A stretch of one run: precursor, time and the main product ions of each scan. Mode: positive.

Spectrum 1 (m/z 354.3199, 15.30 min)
# Product m/z|I(rel)
61.014|0.069
75.025|0.079
77.005|0.116
99.063|0.205
101.042|0.092
113.078|0.250
117.073|0.204
127.093|0.094
129.072|0.075
131.088|0.206
135.086|0.074
147.083|0.100
295.280|0.315
313.292|0.742
314.295|0.206
331.302|1.000
332.306|0.257
354.317|0.314

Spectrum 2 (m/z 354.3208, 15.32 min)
# Product m/z|I(rel)
75.026|0.111
77.006|0.140
79.023|0.091
85.048|0.092
99.063|0.313
101.042|0.124
113.078|0.352
117.073|0.204
127.094|0.079
129.075|0.094
131.088|0.223
147.084|0.101
295.281|0.257
313.291|0.666
314.293|0.208
331.302|1.000
332.308|0.288
354.317|0.258

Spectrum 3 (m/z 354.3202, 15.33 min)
# Product m/z|I(rel)
75.026|0.109
77.006|0.117
99.063|0.339
101.042|0.097
113.078|0.343
117.073|0.228
127.095|0.124
129.073|0.078
131.088|0.266
147.082|0.081
295.282|0.290
296.289|0.090
313.292|0.655
314.294|0.179
331.302|1.000
332.306|0.228
333.303|0.073
354.318|0.230

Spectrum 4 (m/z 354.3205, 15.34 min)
# Product m/z|I(rel)
75.026|0.104
77.005|0.131
79.021|0.069
99.063|0.314
101.042|0.128
113.078|0.321
117.073|0.189
127.094|0.097
129.073|0.088
131.090|0.239
147.086|0.080
295.282|0.315
296.284|0.072
313.292|0.674
314.294|0.172
331.304|1.000
332.304|0.227
354.318|0.285

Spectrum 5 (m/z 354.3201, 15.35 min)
# Product m/z|I(rel)
61.011|0.072
75.027|0.129
77.006|0.151
99.062|0.301
101.042|0.074
113.078|0.274
117.073|0.236
127.094|0.075
129.074|0.085
131.088|0.255
147.084|0.101
295.282|0.373
313.293|0.648
314.295|0.192
331.302|1.000
332.305|0.258
333.299|0.078
354.318|0.298

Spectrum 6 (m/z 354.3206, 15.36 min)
# Product m/z|I(rel)
61.011|0.112
75.026|0.102
77.006|0.137
99.063|0.265
101.042|0.138
113.079|0.281
117.073|0.252
127.094|0.089
129.073|0.114
131.089|0.258
147.086|0.121
295.281|0.257
313.291|0.722
314.294|0.211
331.303|1.000
332.305|0.295
333.304|0.097
354.320|0.333

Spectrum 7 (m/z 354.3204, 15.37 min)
# Product m/z|I(rel)
75.027|0.103
77.006|0.134
99.062|0.267
101.041|0.126
113.079|0.269
117.074|0.210
127.094|0.082
129.073|0.104
131.088|0.292
147.085|0.080
295.281|0.344
296.284|0.102
313.292|0.761
314.296|0.189
331.303|1.000
332.304|0.247
333.302|0.085
354.318|0.303

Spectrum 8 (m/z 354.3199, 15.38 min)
# Product m/z|I(rel)
61.011|0.111
75.026|0.098
77.006|0.132
99.063|0.288
101.042|0.088
113.079|0.205
117.073|0.247
127.094|0.087
129.073|0.086
131.088|0.234
147.085|0.097
295.281|0.305
313.292|0.728
314.295|0.227
331.302|1.000
332.305|0.293
333.304|0.112
354.318|0.303

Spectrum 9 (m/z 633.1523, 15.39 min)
# Product m/z|I(rel)
73.051|0.025
223.063|0.084
224.064|0.053
225.059|0.063
299.070|0.036
300.067|0.021
301.059|0.022
355.069|0.082
356.071|0.100
357.069|0.191
358.068|0.047
359.064|0.021
371.099|0.028
372.102|0.069
373.100|0.088
374.098|0.026
431.084|0.031
633.149|1.000

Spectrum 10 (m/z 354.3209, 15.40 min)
# Product m/z|I(rel)
61.012|0.135
75.027|0.149
77.006|0.162
99.062|0.358
101.042|0.166
113.078|0.319
117.073|0.210
131.089|0.290
145.105|0.085
147.084|0.129
295.281|0.333
296.284|0.087
313.292|0.746
314.297|0.181
331.303|1.000
332.303|0.273
333.305|0.102
354.317|0.289

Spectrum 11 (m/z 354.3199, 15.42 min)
# Product m/z|I(rel)
75.026|0.112
77.006|0.136
89.041|0.071
95.016|0.092
99.062|0.305
101.042|0.128
103.059|0.073
113.078|0.325
117.073|0.293
127.094|0.083
131.088|0.272
295.280|0.305
296.284|0.075
313.292|0.634
314.294|0.197
331.301|1.000
332.305|0.353
354.318|0.295

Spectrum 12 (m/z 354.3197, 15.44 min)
# Product m/z|I(rel)
61.012|0.083
75.027|0.104
77.006|0.148
99.062|0.251
101.042|0.113
113.078|0.250
117.074|0.245
127.094|0.086
131.088|0.216
147.084|0.125
295.281|0.263
296.286|0.083
313.292|0.548
314.296|0.195
331.303|1.000
332.305|0.230
333.303|0.066
354.318|0.284

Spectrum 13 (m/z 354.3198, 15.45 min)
# Product m/z|I(rel)
61.011|0.086
75.026|0.087
77.005|0.143
89.042|0.076
99.062|0.223
101.043|0.136
111.063|0.072
113.078|0.274
117.073|0.181
129.072|0.091
131.089|0.230
147.083|0.090
295.282|0.354
313.292|0.675
314.296|0.173
331.302|1.000
332.303|0.264
354.319|0.319

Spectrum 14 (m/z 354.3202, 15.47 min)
# Product m/z|I(rel)
61.011|0.100
75.026|0.084
77.006|0.192
97.101|0.083
99.062|0.270
101.042|0.102
113.078|0.306
117.073|0.283
129.074|0.103
131.089|0.265
145.105|0.102
147.085|0.076
295.283|0.315
313.291|0.796
314.295|0.236
331.301|1.000
332.305|0.234
354.318|0.334

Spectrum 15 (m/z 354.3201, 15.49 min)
# Product m/z|I(rel)
61.012|0.086
75.026|0.150
77.006|0.176
79.022|0.073
99.063|0.280
101.043|0.197
113.078|0.431
117.073|0.238
127.094|0.141
129.073|0.105
131.089|0.318
147.084|0.102
295.282|0.316
313.291|0.652
314.293|0.181
331.302|1.000
332.305|0.262
354.318|0.305

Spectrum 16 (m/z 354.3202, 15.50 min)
# Product m/z|I(rel)
61.010|0.124
75.027|0.145
77.007|0.144
99.062|0.349
101.042|0.132
107.054|0.086
113.079|0.315
117.073|0.269
127.095|0.096
129.073|0.130
131.089|0.309
147.085|0.135
295.280|0.303
313.292|0.792
314.295|0.168
331.302|1.000
332.306|0.243
354.317|0.245

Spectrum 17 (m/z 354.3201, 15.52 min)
# Product m/z|I(rel)
61.011|0.096
75.027|0.106
77.006|0.202
99.062|0.327
101.042|0.175
113.078|0.312
117.073|0.224
127.094|0.099
131.089|0.267
145.104|0.090
295.282|0.337
296.284|0.088
313.292|0.719
314.295|0.168
331.303|1.000
332.305|0.281
333.306|0.102
354.317|0.266

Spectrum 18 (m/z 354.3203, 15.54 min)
# Product m/z|I(rel)
75.026|0.120
77.007|0.100
99.062|0.331
101.042|0.112
113.078|0.333
117.073|0.209
127.094|0.088
129.073|0.080
131.089|0.331
147.085|0.143
295.281|0.336
296.285|0.081
313.291|0.760
314.293|0.169
315.296|0.081
331.303|1.000
332.305|0.295
354.320|0.360

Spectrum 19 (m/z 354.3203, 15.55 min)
# Product m/z|I(rel)
75.026|0.104
77.006|0.073
99.062|0.301
101.043|0.086
113.078|0.252
117.074|0.247
129.073|0.088
131.089|0.258
135.085|0.071
145.105|0.067
147.084|0.087
295.284|0.226
313.291|0.691
314.294|0.165
331.302|1.000
332.307|0.311
333.299|0.078
354.320|0.352

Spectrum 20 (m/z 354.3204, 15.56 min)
# Product m/z|I(rel)
75.028|0.103
77.004|0.128
79.022|0.128
99.064|0.154
101.041|0.117
113.079|0.202
117.073|0.181
127.094|0.084
131.088|0.219
147.087|0.108
295.279|0.283
296.285|0.092
313.292|0.542
314.293|0.180
331.303|1.000
332.304|0.251
333.304|0.133
354.316|0.357

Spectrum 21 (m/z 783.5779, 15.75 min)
# Product m/z|I(rel)
364.154|0.033
393.297|1.000
394.300|0.252
395.300|0.042
413.265|0.524
414.269|0.119
415.270|0.020

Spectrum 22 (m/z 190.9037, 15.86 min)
# Product m/z|I(rel)
100.931|0.214
118.086|0.365
119.959|0.309
130.089|0.242
130.957|0.207
133.936|0.389
133.988|0.197
135.040|1.000
147.965|0.523
150.926|0.200
155.985|0.368
163.105|0.221
164.111|0.218
171.976|0.228
174.853|0.260
187.965|0.207
189.089|0.316
189.110|0.674

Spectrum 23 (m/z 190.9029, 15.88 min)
# Product m/z|I(rel)
84.944|0.302
89.062|0.285
109.075|0.271
118.950|0.822
119.957|0.363
121.972|0.548
123.966|0.253
130.963|0.285
132.983|0.295
135.045|1.000
148.083|0.466
151.939|0.366
152.954|0.310
169.950|0.594
182.965|0.327
187.091|0.334
188.073|0.342
189.094|0.356

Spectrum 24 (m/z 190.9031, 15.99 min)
# Product m/z|I(rel)
87.045|0.445
117.954|0.601
118.965|0.352
119.953|0.630
121.966|0.578
129.964|0.555
133.063|0.607
135.959|0.601
137.978|0.474
139.984|0.358
147.109|0.659
147.954|1.000
148.823|0.352
149.931|0.630
187.112|0.358
188.075|0.549
188.123|0.826
189.111|0.798

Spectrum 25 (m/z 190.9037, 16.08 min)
# Product m/z|I(rel)
116.952|1.000
117.948|0.955
121.969|0.428
135.038|0.733
135.113|0.761
144.100|0.889
145.954|0.983
146.101|0.406
147.934|0.589
154.965|0.983
159.005|0.444
167.073|0.572
169.955|0.517
170.094|0.528
188.087|0.633
188.097|0.855
188.110|0.889
189.130|0.411

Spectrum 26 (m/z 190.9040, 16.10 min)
# Product m/z|I(rel)
72.082|0.584
97.967|0.460
114.096|0.460
115.972|0.547
117.959|0.496
125.022|0.489
132.987|0.518
140.952|0.504
143.979|0.591
146.914|0.701
148.085|0.482
148.943|0.694
150.121|0.576
150.951|0.825
151.114|0.518
151.944|1.000
152.952|0.657
171.143|0.591

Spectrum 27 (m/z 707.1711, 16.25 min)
# Product m/z|I(rel)
223.062|0.064
225.063|0.032
281.048|0.026
299.075|0.035
300.062|0.031
355.069|0.091
356.069|0.091
357.066|0.103
361.027|0.032
371.100|0.074
372.101|0.057
373.099|0.085
430.089|0.033
431.084|0.051
447.117|0.042
579.982|0.063
622.026|0.029
707.168|1.000

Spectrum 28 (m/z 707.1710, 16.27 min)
# Product m/z|I(rel)
73.048|0.038
90.976|0.037
223.060|0.036
299.075|0.046
355.070|0.078
356.071|0.073
357.068|0.051
360.034|0.035
361.024|0.038
371.102|0.077
372.104|0.081
373.097|0.047
429.085|0.053
431.088|0.046
579.981|0.167
622.021|0.113
664.073|0.051
707.168|1.000

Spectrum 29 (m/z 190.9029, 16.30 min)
# Product m/z|I(rel)
73.030|0.757
99.973|0.464
103.089|0.370
117.962|0.718
121.969|0.486
124.048|0.365
134.004|0.376
135.041|0.542
146.954|0.475
147.929|0.542
147.952|0.674
149.932|1.000
154.966|0.453
158.960|0.387
163.964|0.398
172.087|0.608
188.107|0.403
189.112|0.829

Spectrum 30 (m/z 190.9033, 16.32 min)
# Product m/z|I(rel)
76.091|0.369
114.092|0.654
117.028|0.388
118.953|0.846
120.967|0.490
121.959|0.621
127.080|0.327
135.045|1.000
146.096|0.336
147.935|0.318
147.955|0.594
155.972|0.533
180.083|0.327
188.111|0.570
188.156|0.336
189.046|0.495
189.113|0.500
189.163|0.346

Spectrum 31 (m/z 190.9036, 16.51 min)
# Product m/z|I(rel)
82.942|0.461
114.093|0.683
116.953|0.443
118.950|1.000
118.970|0.509
121.029|0.449
137.971|0.437
145.960|0.473
147.928|0.401
148.083|0.706
151.964|0.652
155.973|0.515
156.989|0.401
172.068|0.605
182.960|0.647
188.107|0.509
188.162|0.605
189.118|0.928

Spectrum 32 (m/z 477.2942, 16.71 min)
# Product m/z|I(rel)
121.014|0.025
137.010|0.030
147.118|0.027
171.011|0.030
190.908|0.022
253.042|0.221
254.045|0.049
309.106|0.506
310.107|0.138
327.119|0.026
365.168|1.000
366.170|0.221
383.181|0.025
421.230|0.155
422.234|0.044
475.404|0.046
477.293|0.029

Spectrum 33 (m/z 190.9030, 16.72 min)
# Product m/z|I(rel)
108.065|0.385
114.094|0.845
117.090|0.385
118.947|0.695
119.963|0.475
133.970|0.405
134.961|0.465
135.041|0.640
135.115|0.970
135.965|0.580
143.984|0.495
147.955|0.595
163.969|0.825
174.964|0.555
188.079|0.415
188.109|0.605
189.120|0.810
190.900|1.000

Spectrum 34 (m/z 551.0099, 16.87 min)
# Product m/z|I(rel)
76.933|0.107
95.010|0.740
115.964|1.000
117.959|0.777
117.984|0.066
119.956|0.159
133.975|0.252
168.942|0.108
190.900|0.115
284.813|0.072
471.988|0.064
472.994|0.080
480.989|0.091
509.982|0.295
510.969|0.087
527.985|0.284
536.986|0.074
549.323|0.071

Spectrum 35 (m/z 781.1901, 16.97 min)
# Product m/z|I(rel)
223.064|0.088
299.063|0.071
300.064|0.055
301.063|0.048
355.070|0.182
356.070|0.143
357.069|0.164
359.027|0.059
371.100|0.130
372.103|0.089
373.099|0.112
374.099|0.052
431.085|0.092
446.123|0.046
693.992|0.494
694.998|0.117
736.031|0.080
781.187|1.000

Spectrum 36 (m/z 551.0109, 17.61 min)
# Product m/z|I(rel)
71.088|0.086
82.075|0.084
90.978|0.114
95.010|0.542
115.964|1.000
117.959|0.619
119.955|0.247
133.974|0.113
162.998|0.095
168.939|0.168
190.903|0.105
471.975|0.114
472.976|0.096
509.984|0.152
510.977|0.137
527.987|0.263
528.997|0.115
536.989|0.089

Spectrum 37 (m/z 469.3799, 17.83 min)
# Product m/z|I(rel)
104.969|0.044
120.988|0.018
140.977|0.013
162.901|0.014
190.902|0.029
252.834|0.016
287.175|0.274
287.230|0.012
288.173|0.042
289.169|0.020
301.141|0.014
304.966|0.021
363.207|0.014
453.780|0.013
466.541|0.013
467.350|0.013
467.392|0.015
469.378|1.000

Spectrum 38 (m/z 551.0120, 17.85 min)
# Product m/z|I(rel)
95.009|0.244
115.964|1.000
117.959|0.704
119.954|0.144
133.977|0.142
137.967|0.078
168.936|0.085
168.940|0.065
170.941|0.094
190.901|0.106
471.993|0.239
472.977|0.071
480.998|0.091
497.468|0.064
509.988|0.157
510.484|0.080
527.995|0.245
528.995|0.130

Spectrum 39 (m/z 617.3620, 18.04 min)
# Product m/z|I(rel)
57.070|0.109
73.069|0.092
89.058|0.084
219.174|1.000
220.176|0.110
259.176|0.193
336.127|0.765
337.125|0.082
338.119|0.540
353.122|0.163
354.136|0.112
355.122|0.111
363.126|0.172
365.108|0.089
589.327|0.119
615.443|0.086
615.494|0.195
615.545|0.081

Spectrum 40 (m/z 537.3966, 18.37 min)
# Product m/z|I(rel)
90.977|0.006
163.001|0.006
175.015|0.013
281.293|0.010
282.280|0.030
283.279|0.007
299.308|0.021
369.002|0.007
499.271|0.008
537.394|1.000

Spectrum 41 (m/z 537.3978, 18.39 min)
# Product m/z|I(rel)
299.303|0.005
369.205|0.006
537.395|1.000

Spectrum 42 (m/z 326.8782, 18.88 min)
# Product m/z|I(rel)
90.976|1.000
118.968|0.073
156.988|0.184
158.965|0.365
162.996|0.110
190.903|0.099
215.893|0.100
233.897|0.078
238.878|0.071
243.885|0.780
244.884|0.177
245.882|0.352
256.961|0.068
261.895|0.645
262.898|0.081
263.890|0.329
279.907|0.156
281.903|0.062

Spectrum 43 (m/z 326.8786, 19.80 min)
# Product m/z|I(rel)
90.977|1.000
120.986|0.100
156.988|0.101
158.965|0.332
162.997|0.061
184.890|0.053
184.980|0.046
190.901|0.065
191.031|0.030
213.013|0.067
238.879|0.044
243.883|0.130
245.886|0.048
261.896|0.133
263.892|0.083
279.902|0.031
286.991|0.034
325.321|0.031

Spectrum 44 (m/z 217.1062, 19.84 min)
# Product m/z|I(rel)
80.948|0.168
82.946|0.070
90.977|0.081
107.965|0.017
148.934|0.025
159.083|0.014
177.113|0.017
202.103|0.016
214.113|0.035
214.143|0.076
214.174|0.029
214.226|0.019
214.253|0.404
215.024|0.014
215.095|0.022
215.121|0.065
215.261|0.087
217.106|1.000

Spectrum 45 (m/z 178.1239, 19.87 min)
# Product m/z|I(rel)
84.960|0.154
95.972|0.176
96.972|0.326
111.968|0.221
113.964|0.087
125.987|0.096
133.929|0.551
135.926|0.262
139.964|1.000
140.962|0.562
141.959|0.435
143.960|0.085
151.939|0.240
153.959|0.113
157.974|0.401
158.973|0.232
159.968|0.181
178.123|0.480

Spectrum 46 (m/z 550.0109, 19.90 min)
# Product m/z|I(rel)
113.963|0.075
115.959|0.730
116.960|0.043
117.961|0.048
133.970|0.223
470.987|0.058
508.982|0.145
517.984|0.066
525.991|0.062
526.992|1.000
527.494|0.283
527.995|0.187
528.495|0.041
528.993|0.055
536.995|0.058
538.498|0.178
538.997|0.046
539.500|0.063

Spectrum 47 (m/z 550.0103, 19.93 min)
# Product m/z|I(rel)
113.963|0.075
115.960|0.715
116.963|0.047
131.974|0.032
133.970|0.260
470.983|0.046
508.981|0.163
509.485|0.034
517.985|0.064
525.994|0.076
526.992|1.000
527.493|0.226
527.992|0.130
528.984|0.024
536.998|0.035
538.501|0.146
539.000|0.043
539.500|0.037

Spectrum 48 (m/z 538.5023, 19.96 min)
# Product m/z|I(rel)
58.964|0.251
95.011|0.196
302.821|0.724
318.800|0.219
320.831|0.518
336.807|0.238
338.845|0.409
395.485|0.348
424.475|0.298
440.729|0.244
442.480|0.275
442.732|0.479
448.755|0.431
466.753|0.295
475.107|0.431
480.485|0.527
498.491|1.000
507.494|0.392

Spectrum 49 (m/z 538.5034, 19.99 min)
# Product m/z|I(rel)
95.011|0.195
115.961|0.222
150.969|0.095
302.818|0.164
318.793|0.095
320.832|0.211
338.836|0.136
395.485|0.222
406.723|0.082
424.474|0.103
442.735|0.096
451.494|0.167
475.107|0.229
480.483|0.242
496.706|0.090
498.491|1.000
507.502|0.335
507.998|0.107

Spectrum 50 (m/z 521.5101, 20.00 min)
# Product m/z|I(rel)
95.010|0.381
150.968|0.422
230.895|0.284
246.860|0.309
264.873|0.381
266.916|0.253
282.887|0.259
318.789|0.412
334.812|0.313
336.806|0.307
395.482|0.554
424.479|0.397
442.490|1.000
451.734|0.376
453.026|0.233
480.482|0.679
498.490|0.346
507.490|0.615

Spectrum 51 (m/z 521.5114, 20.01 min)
# Product m/z|I(rel)
95.009|0.289
172.958|0.245
246.862|0.460
248.897|0.238
254.881|0.234
264.870|0.405
287.889|0.228
318.796|0.850
336.808|0.464
339.978|0.270
395.484|0.747
424.483|0.605
442.481|0.422
451.491|0.612
480.479|1.000
498.488|0.943
499.482|0.338
507.502|0.759

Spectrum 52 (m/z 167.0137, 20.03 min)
# Product m/z|I(rel)
84.959|1.000
85.962|0.035
102.970|0.063
113.964|0.198
118.941|0.038
125.965|0.071
125.986|0.316
131.973|0.090
140.952|0.141
141.959|0.173
142.967|0.046
143.964|0.052
143.998|0.142
150.954|0.046
155.976|0.084
156.965|0.044
159.971|0.074
165.093|0.034

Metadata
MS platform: Maxis II HD Bruker q-TOF
Study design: A spectral library dataset of NIH natural products plate 15 acquired with different MS/MS precursor filtering (isolation) windows from 0.5 to 10 Da. The design tests how window width affects acquisition; blanks are included.
Material: NIH natural products library plate 15
Method: filtering window 7 Da
Data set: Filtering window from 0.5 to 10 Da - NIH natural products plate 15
